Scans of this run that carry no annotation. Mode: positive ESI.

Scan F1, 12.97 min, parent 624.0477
622.044 (100), 540.017 (13), 478.000 (6), 558.029 (6), 393.979 (5), 455.996 (4), 476.005 (4), 624.050 (3), 413.986 (3), 351.968 (3), 415.982 (3), 541.020 (3), 331.961 (2), 457.994 (2), 125.996 (1), 311.955 (1), 329.966 (1), 333.957 (1), 289.950 (1), 290.934 (1), 309.958 (1), 269.942 (1)

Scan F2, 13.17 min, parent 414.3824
414.384 (100), 353.322 (11), 287.158 (9), 355.223 (9), 395.294 (8), 372.201 (8), 411.478 (8), 189.122 (8), 300.821 (8), 116.053 (8), 115.059 (7), 190.909 (7), 202.143 (7), 339.160 (7), 353.191 (7), 124.089 (7), 398.347 (7), 165.118 (7), 284.819 (7), 297.116 (7), 164.105 (7), 184.887 (7)

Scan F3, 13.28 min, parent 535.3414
535.342 (100), 408.798 (22), 284.826 (18), 343.234 (15), 354.823 (13), 379.273 (13), 175.017 (12), 273.120 (12), 301.151 (12), 415.826 (12), 453.798 (12), 217.808 (11), 245.889 (11), 379.784 (11), 271.110 (11), 417.274 (11), 336.807 (10), 507.358 (10), 533.400 (10), 231.125 (10), 315.201 (10), 319.806 (10)

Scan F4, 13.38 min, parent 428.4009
428.400 (100), 158.971 (18), 371.268 (9), 367.208 (8), 373.266 (8), 169.132 (7), 174.093 (7), 267.165 (7), 366.366 (7), 413.280 (7), 380.459 (7), 255.904 (6), 348.773 (6), 190.911 (6), 295.157 (6), 257.076 (6), 161.095 (5), 187.116 (5), 199.148 (5), 119.088 (5), 390.183 (5), 329.202 (5)

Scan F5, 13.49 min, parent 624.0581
622.051 (100), 540.025 (16), 478.008 (8), 476.010 (6), 558.036 (6), 393.986 (4), 456.003 (4), 373.976 (4), 413.989 (3), 415.988 (3), 624.060 (3), 353.967 (3), 331.964 (3), 204.980 (3), 351.971 (3), 541.026 (2), 458.003 (2), 479.008 (2), 291.949 (2), 352.960 (2), 269.947 (2), 267.956 (2)

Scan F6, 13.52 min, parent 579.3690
579.366 (100), 576.387 (13), 567.360 (11), 158.966 (9), 215.110 (9), 245.118 (9), 138.098 (9), 233.055 (8), 328.239 (8), 223.110 (8), 546.495 (8), 577.352 (8), 577.467 (8), 397.344 (7), 464.311 (7), 227.133 (7), 468.199 (7), 343.224 (7), 407.211 (6), 345.212 (6), 465.524 (5), 203.031 (5)

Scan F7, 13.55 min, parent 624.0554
622.052 (100), 540.026 (18), 478.006 (6), 393.985 (5), 456.003 (4), 476.010 (4), 558.037 (4), 541.031 (3), 413.992 (3), 125.996 (3), 351.976 (3), 624.060 (2), 311.956 (2), 269.949 (2), 289.957 (2), 415.987 (2), 373.976 (2), 353.967 (2), 247.943 (2), 331.961 (2), 416.967 (2), 185.956 (1)

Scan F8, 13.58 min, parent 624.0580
622.052 (100), 540.027 (19), 478.008 (7), 558.038 (7), 413.992 (5), 456.005 (5), 415.991 (5), 476.012 (4), 351.973 (4), 331.964 (4), 624.065 (3), 393.985 (3), 333.984 (3), 541.031 (3), 290.935 (2), 373.981 (2), 395.981 (2), 494.026 (2), 292.937 (2), 621.447 (2), 269.946 (2), 267.947 (2)

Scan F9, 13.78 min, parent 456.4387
456.438 (100), 184.894 (10), 144.947 (9), 264.132 (9), 163.081 (7), 251.128 (7), 193.030 (7), 327.157 (7), 412.369 (7), 191.110 (7), 398.318 (7), 255.062 (7), 143.882 (6), 201.057 (6), 119.105 (6), 321.260 (6), 343.231 (6), 321.979 (6), 288.077 (6), 103.020 (6), 316.205 (6), 345.248 (5)

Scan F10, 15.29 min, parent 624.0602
622.052 (100), 540.033 (14), 478.005 (12), 624.057 (7), 476.014 (7), 394.000 (6), 168.008 (6), 558.038 (6), 621.967 (5), 541.032 (5), 416.981 (5), 413.994 (5), 456.007 (5), 140.072 (4), 621.150 (4), 457.995 (4), 581.286 (4), 333.960 (4), 351.972 (4), 460.959 (4), 289.957 (3), 532.333 (3)

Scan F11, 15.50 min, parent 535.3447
535.341 (100), 533.512 (13), 312.214 (13), 231.132 (11), 126.066 (11), 163.001 (10), 148.934 (10), 231.011 (10), 158.969 (9), 505.433 (9), 301.219 (9), 162.056 (9), 256.949 (9), 520.501 (9), 263.052 (9), 268.731 (8), 318.802 (8), 364.821 (8), 312.172 (8), 379.202 (8), 287.114 (8), 263.088 (7)

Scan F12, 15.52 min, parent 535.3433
535.342 (100), 533.503 (17), 294.967 (13), 170.052 (12), 238.116 (11), 140.048 (10), 228.925 (10), 339.984 (10), 533.300 (10), 351.236 (10), 401.280 (10), 391.839 (9), 469.211 (9), 185.143 (9), 373.268 (9), 477.323 (9), 309.008 (9), 355.234 (9), 532.409 (8), 352.067 (8), 426.816 (8), 507.343 (8)

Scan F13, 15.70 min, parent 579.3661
579.371 (100), 577.424 (18), 274.954 (13), 170.093 (13), 373.309 (13), 289.144 (13), 373.232 (12), 171.077 (11), 238.911 (11), 517.181 (11), 291.953 (10), 107.968 (10), 381.154 (10), 245.085 (10), 255.061 (10), 493.256 (9), 239.114 (9), 328.236 (9), 343.220 (9), 210.057 (9), 374.252 (9), 241.051 (8)

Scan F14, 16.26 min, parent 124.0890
124.089 (100), 107.064 (12), 95.062 (6), 108.079 (6), 108.095 (6), 93.063 (6), 96.072 (6), 49.047 (5), 122.097 (5), 92.036 (5), 121.968 (4)

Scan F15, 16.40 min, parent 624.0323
622.029 (100), 540.005 (15), 477.989 (6), 558.015 (5), 393.969 (4), 455.985 (4), 475.994 (3), 624.033 (3), 415.973 (3), 413.977 (3), 351.961 (2), 331.954 (2), 269.936 (2), 289.942 (2), 457.983 (1), 395.962 (1), 125.992 (1), 541.006 (1), 478.992 (1), 311.944 (1), 476.995 (1), 274.932 (1)

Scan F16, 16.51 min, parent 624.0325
622.029 (100), 540.005 (11), 477.987 (5), 558.016 (4), 455.985 (3), 393.969 (3), 475.992 (3), 624.035 (3), 413.976 (2), 415.971 (2), 331.953 (2), 541.007 (1), 351.960 (1), 289.943 (1)

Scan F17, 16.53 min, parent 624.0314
622.028 (100), 540.005 (13), 477.987 (5), 558.015 (4), 393.970 (4), 475.992 (3), 455.986 (3), 624.032 (3), 331.953 (2), 415.972 (2), 289.942 (2), 413.975 (2), 541.005 (2), 351.958 (1), 329.958 (1)

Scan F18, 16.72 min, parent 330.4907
190.871 (100), 208.882 (51), 172.860 (47), 226.893 (47), 200.865 (43), 246.858 (40), 264.872 (37), 236.877 (33), 174.900 (30), 282.879 (25), 175.906 (23), 215.909 (23), 237.906 (21), 165.115 (18), 244.837 (17), 219.897 (14), 218.864 (14), 242.869 (14), 202.870 (13), 129.884 (13), 251.892 (13), 304.824 (13)

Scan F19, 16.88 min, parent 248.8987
115.958 (100), 133.969 (23), 165.926 (22), 208.948 (20), 167.921 (15), 158.927 (13), 114.917 (13), 124.086 (13), 189.981 (13), 184.962 (12), 134.967 (12), 190.894 (12), 169.910 (12), 180.883 (12), 96.962 (12), 97.997 (11), 153.009 (11), 174.900 (11), 201.911 (11), 127.898 (11), 137.959 (11), 175.933 (11)

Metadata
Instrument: maXis
This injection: method: organic extract, maXis; run type: blank
Title: Human dataset
Keywords: Human, Gastrointestinal tract
